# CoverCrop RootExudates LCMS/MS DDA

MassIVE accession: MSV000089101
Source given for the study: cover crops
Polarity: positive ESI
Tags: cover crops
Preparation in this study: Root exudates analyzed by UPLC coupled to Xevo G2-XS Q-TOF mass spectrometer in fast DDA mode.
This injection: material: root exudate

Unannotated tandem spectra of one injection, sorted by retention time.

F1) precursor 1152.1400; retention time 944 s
strong (>30%): 587.5505 588.5532
medium (5-30%): 587.4699 589.5596
weak (<5%): 602.6312

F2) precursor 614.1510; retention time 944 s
strong (>30%): 177.1145 221.0863 223.0954 225.0894 357.0674 357.0833 358.0726 359.0635 529.2966
medium (5-30%): 251.0399 267.9963 285.0549 308.8647 309.2003 356.0756 358.0919 373.0973 377.1388 404.9890 415.2479 462.6536 603.3558

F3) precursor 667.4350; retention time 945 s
strong (>30%): 191.0444 227.1554 311.2896 351.1710 355.3666 370.1222 497.9240 498.9305 650.6071

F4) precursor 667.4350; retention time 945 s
strong (>30%): 667.4445
medium (5-30%): 586.9866
weak (<5%): 181.0869 271.0492 271.2510 324.9974 350.1548 372.2626 537.3149 540.5980 555.9302

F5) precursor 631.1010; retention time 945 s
strong (>30%): 161.1047 191.0938 303.1157 309.1176 313.1089 339.0810 368.3047 399.1590 420.9187 445.1204 479.1125 531.4597 546.3581 554.2278 589.5482 621.4227

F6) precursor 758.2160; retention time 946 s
strong (>30%): 281.0510 429.0954 430.0946
medium (5-30%): 160.8670 207.0290 221.0854 221.0954 331.1293 343.0270 351.2636 355.0650 355.0788 356.0734 415.0441 416.0269 416.0356 503.1094 503.1242 504.1140 506.0911 594.3915 758.2226

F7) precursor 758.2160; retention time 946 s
strong (>30%): 281.0526 429.0883
medium (5-30%): 221.0794 221.0950 222.0858 281.0697 282.0504 295.1219 315.8398 326.9652 341.0074 341.0194 355.0679 355.0769 356.0677 415.0326 430.0941 474.9978 503.1025 503.1180 504.1138 564.0847

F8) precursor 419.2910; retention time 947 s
strong (>30%): 400.9828
medium (5-30%): 80.9486 149.0283 150.0248 193.1143 206.1134 236.9196 246.1246 289.0615 298.1823 337.1942 372.8519 373.2740 374.0117 401.9721

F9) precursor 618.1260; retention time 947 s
strong (>30%): 126.9707 172.9847 250.9045 271.1293 286.0431 349.1613 380.1616 532.6049

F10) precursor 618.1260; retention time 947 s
strong (>30%): 107.9657 203.0640 205.0187 241.0069 255.2329 311.3825 312.9569 361.0785 533.3195 546.3383

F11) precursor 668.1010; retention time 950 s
strong (>30%): 668.1062
medium (5-30%): 158.9697 177.0222 217.0811 229.0752 337.0575 626.4116

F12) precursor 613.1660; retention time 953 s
strong (>30%): 357.0685 358.0646
medium (5-30%): 149.0687 177.1156 208.0405 221.0753 221.0928 222.0824 222.0917 223.0910 224.0836 268.9933 269.0153 282.0508 327.9763 355.0609 355.0813 356.0600 356.0759 359.0650 415.2467 458.2701

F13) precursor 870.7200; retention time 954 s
strong (>30%): 870.7153
medium (5-30%): 233.1711 285.0702 423.2339 433.1257 497.1247 546.3871 773.7914 787.0361

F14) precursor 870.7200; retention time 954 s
strong (>30%): 870.7086
medium (5-30%): 519.9665 868.8638
weak (<5%): 74.0725 202.2505 360.0729 397.0398 615.3303 661.5114 667.9175 808.2394

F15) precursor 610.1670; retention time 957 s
strong (>30%): 355.0695
medium (5-30%): 85.1025 97.1024 221.0837 221.0983 281.0529 282.0601 295.1096 342.0146 355.0888 356.0630 356.0784 357.0696 396.9432 568.9883
weak (<5%): 250.9702 334.2252 378.9912 416.0508

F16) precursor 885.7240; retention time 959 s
strong (>30%): 885.7292
medium (5-30%): 149.9588 163.0863 301.1720 386.0856 579.0817 581.8508 588.4624 589.9304 687.1567 690.1844 733.4380 753.5244 846.0012 871.5219

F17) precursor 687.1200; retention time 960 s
strong (>30%): 133.0872 249.1390 353.0563 404.1063 445.4734 579.9338 619.4277 621.6499 636.4850 659.3717 660.3972

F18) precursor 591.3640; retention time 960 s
strong (>30%): 106.0698 219.1389 243.9348 244.8918 252.8991 252.9610 257.0483 309.1078 355.1914 434.0480 436.2626 439.0760 551.3305

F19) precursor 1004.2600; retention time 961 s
strong (>30%): 1004.2495
weak (<5%): 447.9121 629.6024 962.4311

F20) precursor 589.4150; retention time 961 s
strong (>30%): 415.1786 422.9804 589.4080
medium (5-30%): 171.0311 181.8937 217.0755 226.9575 243.9401 259.0223 283.9695 367.1062 467.1166 531.3174 561.2815

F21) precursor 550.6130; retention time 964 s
strong (>30%): 95.0852 228.2333 274.1220 283.9154 315.0027 315.1288 324.1341 385.1816 483.2342 483.3347 495.3525

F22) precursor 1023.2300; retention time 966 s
strong (>30%): 1023.2271
medium (5-30%): 498.4035 541.1356 594.4763 644.4055 692.4833 876.9846 955.7806 1014.3496

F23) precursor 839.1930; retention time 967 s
strong (>30%): 175.1387 678.1273 839.2027
medium (5-30%): 139.9048 175.1337 319.2242 359.0764 504.8188 557.4016 683.1531 741.4964 834.1636 834.6446

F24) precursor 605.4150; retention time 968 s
strong (>30%): 221.0152 252.0685 262.0606 275.1433 406.0609 417.0879 564.4435

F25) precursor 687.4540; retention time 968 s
strong (>30%): 207.9256 687.4475
medium (5-30%): 133.0063 217.1294 231.1775 266.2216 419.2671 547.4825 553.0839 634.7235 652.5687

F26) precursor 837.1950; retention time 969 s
strong (>30%): 837.1987
medium (5-30%): 132.9975 285.0526 345.1308 350.2574 358.0814 418.0216 431.0845 537.3489 634.4141 634.8868 647.9590 728.9039 796.6818
weak (<5%): 340.1519 396.8803 414.3302 452.5321 532.1800 588.2325 598.2654 746.0286

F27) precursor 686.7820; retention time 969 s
strong (>30%): 133.0949 297.0846 376.1906 447.2595 505.1520 601.5354 604.9681 604.9794 610.6573 631.8243
medium (5-30%): 467.3289

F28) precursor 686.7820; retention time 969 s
strong (>30%): 686.7917
medium (5-30%): 108.0801 226.9482 318.9453 338.2508 355.0646 443.2401 503.2915 532.5612 587.4469 624.3462 680.4791

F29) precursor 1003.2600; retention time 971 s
strong (>30%): 285.0455 371.0927 431.1085 433.0968 504.1080 518.8750 519.1450 611.0744 634.9769 687.0189 694.8707 707.8040 871.9301 894.4846 992.6301

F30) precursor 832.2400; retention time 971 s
strong (>30%): 355.0732
medium (5-30%): 221.0854 221.0996 222.0803 281.0472 281.0625 295.1097 356.0685 356.0825 429.0959 430.0812 503.1149 832.2413
weak (<5%): 503.1004 577.1391

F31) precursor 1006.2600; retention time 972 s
strong (>30%): 1006.2498
medium (5-30%): 920.0560 970.7283
weak (<5%): 140.0749 156.9614 389.0440 593.9354 860.7875 887.5586

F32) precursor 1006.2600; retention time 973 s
strong (>30%): 1006.2513
medium (5-30%): 922.5770 974.6305
weak (<5%): 364.9403 489.2785 683.6264 687.7894 721.4850 965.9387

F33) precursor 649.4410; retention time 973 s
strong (>30%): 649.4464
medium (5-30%): 156.9801 207.1027 277.1720 337.0297 418.9117 480.9686 590.3133

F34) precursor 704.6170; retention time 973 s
strong (>30%): 704.6130
medium (5-30%): 133.0932 397.0277 465.0434 509.4846 576.3242 663.4319 663.4595 691.9013
weak (<5%): 287.0970 288.1554 371.2455 494.9624 547.1746

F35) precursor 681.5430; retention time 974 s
strong (>30%): 175.1450 262.2557 636.3411 646.6242 681.5521
medium (5-30%): 269.9602 545.0549 664.6144

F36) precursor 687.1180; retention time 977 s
strong (>30%): 243.1685 353.2159 370.0266 455.3098 483.1916 551.1179 555.3865 606.9763 615.0531

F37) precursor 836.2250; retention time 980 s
strong (>30%): 223.0850 281.0480 283.0472 319.2012 357.0711 359.0652 505.1049 677.4651
medium (5-30%): 267.0101 281.0623 355.0762 356.0653 357.0582 370.1262 373.1143 429.1050 431.0849 453.2167 578.1214 579.9066 612.4093 791.5964

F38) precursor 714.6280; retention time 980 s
strong (>30%): 124.0916 282.1937 336.9459 342.0069 532.8716 545.2999 705.0842
medium (5-30%): 376.3087 413.1431 425.8400 630.2598 633.0161

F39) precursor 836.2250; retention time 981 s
strong (>30%): 221.0955 282.0520 283.0461 355.0768 357.0702 359.0635 415.0344 417.0240 518.2416 836.2298
medium (5-30%): 222.0866 223.0894 224.0800 282.0706 356.0690 356.1974 358.0718 372.1021 400.9931 413.0389 504.1295 506.1030

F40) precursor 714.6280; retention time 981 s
strong (>30%): 374.9838 375.2129 393.0102 395.2008 411.1106 629.9432 632.8998 669.4142

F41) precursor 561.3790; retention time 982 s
strong (>30%): 189.0460 221.0692 273.1366 426.9702 450.3236 472.7019 477.1173 520.9741

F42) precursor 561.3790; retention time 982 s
strong (>30%): 124.9283 151.0973 249.1131 279.1157 338.2074 439.8352 441.4400 491.3669 510.2004

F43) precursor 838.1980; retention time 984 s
strong (>30%): 838.1967
medium (5-30%): 357.0620 357.0735 454.2726 607.9584
weak (<5%): 288.0014 297.8267 300.1078 359.0751 360.0555 376.0958 438.9967 447.9607 477.5407 485.1045 581.1235 734.9922

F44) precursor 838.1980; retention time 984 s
strong (>30%): 838.2008
medium (5-30%): 357.0633 360.0907 572.3451
weak (<5%): 115.1160 222.0927 226.9565 283.0582 283.1168 345.0103 418.0216 431.1012 433.2888 624.9565 745.8204 814.8358

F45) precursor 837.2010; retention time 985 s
strong (>30%): 837.1906
medium (5-30%): 357.0715
weak (<5%): 281.0519 284.0476 299.9625 309.9924 338.2381 356.0745 430.8889 433.0747 441.2280 476.3729 504.0982 505.0916 519.1543 568.5899 604.3152 698.7981 733.2825 737.4879

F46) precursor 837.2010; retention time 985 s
strong (>30%): 837.1969
medium (5-30%): 203.0723 222.0937 283.0597 325.1035 357.0698 358.0839 360.0760 430.0867 458.5233 475.5146 642.3461 656.9034 708.5066 711.1343 728.9733 786.4843
weak (<5%): 206.1976 281.0544 284.0453 357.0542 431.0984

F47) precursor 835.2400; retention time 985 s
strong (>30%): 223.0825 281.0523 282.0463 283.0558 355.0720 356.0737 357.0676 357.0840
medium (5-30%): 147.0729 222.0793 237.1601 284.0494 297.0862 341.0158 344.0207 358.0777 415.0531 506.1086 507.1122 518.3589 606.1931 664.4116

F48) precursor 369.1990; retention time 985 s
strong (>30%): 107.9681 125.0232 149.0577 186.1326 235.1359 253.1452 291.1641 295.1434
medium (5-30%): 100.1103 173.0524 173.0895 179.0796 267.1277 286.1675 337.1678

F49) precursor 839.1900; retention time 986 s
strong (>30%): 839.1984
weak (<5%): 224.0827 432.1043 508.1025 577.2842 615.7918 687.7912 715.9158

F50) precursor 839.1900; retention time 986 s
strong (>30%): 839.2010
medium (5-30%): 226.1263 359.0830 573.7900 812.4612
weak (<5%): 221.0801 245.0695 605.4062 781.2448

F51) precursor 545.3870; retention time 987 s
strong (>30%): 225.0955 324.1018 545.3830
medium (5-30%): 217.0743 256.9537 265.8144 274.1402 279.0957 334.9812 434.2831 464.7545 504.9814 517.3192

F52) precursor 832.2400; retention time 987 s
strong (>30%): 281.0479 355.0667 355.0782 832.2430
medium (5-30%): 221.0835 221.0962 281.0587 282.0514 355.0938 356.0667 356.0869 429.0811 429.0968 503.1186 577.1484
weak (<5%): 341.0225 342.0167 425.1970 430.0903

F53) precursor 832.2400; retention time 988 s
strong (>30%): 355.0737
medium (5-30%): 221.0822 281.0546 295.1062 356.0800 357.0745 415.0388 429.0933 467.1310 503.1191 832.2449

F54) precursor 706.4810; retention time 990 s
strong (>30%): 706.4802
medium (5-30%): 203.0309 231.0639 378.9770 455.3799 575.9182 607.4122 615.4169 620.0814 684.1580
weak (<5%): 471.1047 503.0041 525.0609 625.9519

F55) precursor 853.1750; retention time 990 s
strong (>30%): 853.1707
medium (5-30%): 226.9521 291.8765 445.8318 481.9047 523.9979 564.9647 700.9507 716.9296 758.9202 839.4462
weak (<5%): 445.8885 518.8889 528.9922 650.9600 767.9872

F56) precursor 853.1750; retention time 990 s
strong (>30%): 853.1830
medium (5-30%): 158.9723 296.9873 351.0753 446.9023 466.9984 488.9002 531.9799 650.1061 700.9430 717.8214 718.9768 748.9973 769.5243 808.9166

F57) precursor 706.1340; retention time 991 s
strong (>30%): 139.1132 161.0276 200.9512 282.9582 314.9964 367.0714 381.9302 408.9695 424.8925 433.9987 435.0211 447.0241 591.2542 672.0257

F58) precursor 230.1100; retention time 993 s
strong (>30%): 148.0870
medium (5-30%): 107.0604 131.0629 149.0699 149.0905 172.0885 189.1147

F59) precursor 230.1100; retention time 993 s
strong (>30%): 148.0869
medium (5-30%): 107.0615 131.0605 149.0707 149.0903 172.0850 172.0958 189.1084 189.1180

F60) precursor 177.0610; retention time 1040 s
strong (>30%): 72.9375
medium (5-30%): 55.9353 71.9265 71.9314 71.9362 89.9357 89.9426 96.9566 113.9642 116.9262 117.9313 117.9376 121.0845 121.0901 122.9511 138.9526 140.9567
weak (<5%): 55.9283 96.9639

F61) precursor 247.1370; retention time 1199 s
strong (>30%): 124.0869 124.0936
medium (5-30%): 107.0591 125.0896 148.0779 150.1002 165.1134 178.9939 188.9041 225.1054
weak (<5%): 83.0646 132.9578 148.0916 166.0852

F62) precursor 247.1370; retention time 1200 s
strong (>30%): 124.0865 124.0958
medium (5-30%): 107.0589 138.9651 144.9124 144.9214 148.0858 165.1127 188.9148
weak (<5%): 132.0135 146.0050 151.0009
